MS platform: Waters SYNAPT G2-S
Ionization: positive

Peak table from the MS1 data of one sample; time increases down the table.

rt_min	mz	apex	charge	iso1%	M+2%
17.79	445.0837	3.4e2	-	-	-
17.79	819.7230	3.3e2	-	-	-
17.87	284.0265	8.5e2	-	-	-
17.87	149.0601	7.8e2	-	-	-
17.87	520.3316	7.5e2	-	-	-
17.87	556.4407	6.5e2	-	-	-
17.87	837.7716	6.3e2	-	-	-
17.87	322.2118	6.0e2	-	-	-
17.87	615.1776	6.0e2	-	-	-
17.87	795.7177	5.7e2	-	-	-
17.87	170.1181	5.6e2	-	-	-
17.87	281.1874	3.9e2	-	-	-
17.87	218.1089	3.9e2	-	-	-
17.87	688.5179	3.3e2	-	-	-
17.87	251.1739	3.0e2	-	-	-
17.87	107.0606	2.5e2	-	-	-
17.93	710.2023	1.1e3	-	-	-
17.93	354.2838	6.5e2	-	-	-
17.93	328.2084	6.1e2	-	-	-
17.93	312.3622	5.5e2	-	-	-
17.93	358.0429	4.1e2	-	-	-
17.93	202.1805	3.1e2	-	-	-
17.93	179.1290	2.9e2	-	-	-
17.93	109.1020	2.9e2	-	-	-
17.93	702.2162	2.6e2	-	-	-
18.01	283.0452	7.4e2	-	-	-
18.01	838.7708	7.4e2	-	-	-
18.01	835.7490	5.7e2	-	-	-
18.01	292.1903	5.1e2	-	-	-
18.01	324.3257	4.5e2	-	-	-
18.01	198.1866	4.0e2	-	-	-
18.01	490.0559	3.7e2	-	-	-
18.01	430.3896	3.4e2	-	-	-
18.07	371.2269	1.0e3	-	-	-
18.07	309.2176	9.2e2	-	-	-
18.07	487.5055	7.3e2	-	-	-
18.07	369.3814	7.1e2	-	-	-
18.07	834.7375	6.6e2	-	-	-
18.07	371.1047	6.5e2	-	-	-
18.07	786.6020	6.4e2	1	71	-
18.07	788.6116	6.3e2	-	-	-
18.07	431.0835	6.0e2	-	-	-
18.07	794.7230	5.5e2	-	-	-
18.07	782.7254	5.4e2	-	-	-
18.07	821.7344	4.8e2	-	-	-
18.07	179.1181	4.6e2	-	-	-
18.07	847.7502	4.3e2	-	-	-
18.07	502.3719	3.6e2	-	-	-
18.12	231.2515	7.0e2	-	-	-
18.12	210.1696	3.6e2	-	-	-
18.12	315.1786	3.3e2	-	-	-
18.12	236.1649	3.3e2	-	-	-
18.12	651.1435	2.6e2	-	-	-
18.20	237.1602	6.3e2	-	-	-
18.20	228.1018	5.6e2	-	-	-
18.20	119.0858	4.0e2	-	-	-
18.20	578.1247	3.7e2	-	-	-
18.20	279.2092	3.3e2	-	-	-
18.20	805.2406	2.8e2	-	-	-
18.26	199.1811	8.3e2	-	-	-
18.26	234.1850	6.9e2	-	-	-
18.26	158.1537	6.0e2	-	-	-
18.26	407.3361	5.8e2	-	-	-
18.26	564.3570	5.3e2	-	-	-
18.26	207.1488	5.1e2	-	-	-
18.26	236.2014	4.3e2	-	-	-
18.26	313.3197	4.1e2	-	-	-
18.26	270.3154	4.1e2	-	-	-
18.26	137.1080	3.7e2	-	-	-
18.26	163.0982	2.5e2	-	-	-
18.34	294.2066	7.8e2	-	-	-
18.34	215.1249	4.5e2	-	-	-
18.34	164.1073	4.3e2	-	-	-
18.34	277.1892	3.9e2	-	-	-
18.34	526.4278	3.8e2	-	-	-
18.34	783.7253	3.1e2	-	-	-
18.40	195.1229	7.3e2	-	-	-
18.40	810.7566	5.7e2	-	-	-
18.40	175.1328	5.6e2	-	-	-
18.40	262.1799	5.2e2	-	-	-
18.40	696.4350	4.6e2	-	-	-
18.40	162.0919	4.6e2	-	-	-
18.40	305.1861	4.3e2	-	-	-
18.40	838.7856	4.2e2	-	-	-
18.40	104.1077	4.0e2	-	-	-
18.40	804.2352	3.8e2	-	-	-
18.40	401.2370	3.0e2	-	-	-
18.40	306.2164	3.0e2	-	-	-
18.40	766.6924	2.4e2	-	-	-
18.48	309.2138	7.5e2	-	-	-
18.48	476.3073	6.1e2	-	-	-
18.48	781.1579	5.5e2	-	-	-
18.48	614.4810	4.8e2	-	-	-
18.48	825.7698	4.7e2	-	-	-
18.48	753.2370	4.6e2	-	-	-
18.48	154.1236	3.9e2	-	-	-
18.48	607.3907	3.8e2	-	-	-
18.54	283.1772	9.0e2	-	-	-
18.54	358.0662	6.0e2	-	-	-
18.54	808.7395	5.8e2	-	-	-
